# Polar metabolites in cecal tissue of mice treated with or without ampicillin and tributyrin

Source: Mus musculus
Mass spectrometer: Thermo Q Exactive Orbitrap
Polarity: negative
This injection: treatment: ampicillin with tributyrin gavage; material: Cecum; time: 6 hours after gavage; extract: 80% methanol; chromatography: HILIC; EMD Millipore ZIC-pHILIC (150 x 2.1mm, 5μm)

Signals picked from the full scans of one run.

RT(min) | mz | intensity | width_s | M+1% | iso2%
2.68 | 187.134 | 3.1e5 | 9 | 14 | -
2.68 | 61.008 | 9.1e4 | 14 | - | -
2.68 | 69.009 | 8.7e4 | 20 | - | -
2.68 | 93.010 | 6.5e4 | 11 | - | -
2.69 | 487.328 | 1.8e5 | 13 | - | -
2.69 | 542.746 | 1.7e5 | 13 | - | -
2.69 | 687.333 | 1.4e5 | 11 | - | -
2.69 | 642.487 | 1.2e5 | 13 | 51 | -
2.69 | 540.748 | 1.1e5 | 13 | - | -
2.69 | 675.487 | 6.9e4 | 20 | - | -
2.69 | 614.456 | 5.9e4 | 13 | - | -
2.69 | 714.544 | 5.3e4 | 9 | - | -
2.69 | 701.562 | 4.8e4 | 9 | - | -
2.69 | 545.280 | 4.4e4 | 7 | - | -
2.69 | 481.354 | 4.2e4 | 11 | - | -
2.69 | 708.500 | 4.1e4 | 7 | - | -
2.69 | 499.273 | 3.9e4 | 13 | - | -
2.71 | 135.045 | 9.7e4 | 13 | - | -
2.71 | 249.091 | 7.2e4 | 7 | - | -
2.71 | 199.134 | 5.1e4 | 20 | - | -
2.71 | 241.181 | 3.9e4 | 13 | - | -
2.72 | 857.675 | 2.7e5 | 20 | 58 | -
2.72 | 575.359 | 2.3e5 | 16 | - | -
2.72 | 791.598 | 1.6e5 | 29 | - | -
2.72 | 733.548 | 1.5e5 | 11 | - | -
2.72 | 492.243 | 1.5e5 | 11 | 28 | -
2.72 | 583.256 | 1.1e5 | 7 | - | -
2.72 | 544.744 | 1.1e5 | 13 | - | -
2.72 | 530.288 | 9.7e4 | 13 | - | -
2.72 | 844.608 | 9.7e4 | 27 | - | -
2.72 | 801.613 | 8.9e4 | 16 | - | -
2.72 | 638.400 | 7.8e4 | 14 | - | -
2.72 | 819.518 | 5.8e4 | 9 | - | -
2.72 | 737.534 | 5.2e4 | 11 | - | -
2.72 | 686.514 | 5.1e4 | 14 | - | -
2.72 | 756.589 | 4.9e4 | 14 | - | -
2.72 | 638.369 | 4.7e4 | 9 | - | -
2.72 | 761.582 | 4.3e4 | 11 | - | -
2.72 | 543.264 | 4.1e4 | 7 | - | -
2.74 | 274.124 | 1.3e5 | 11 | - | -
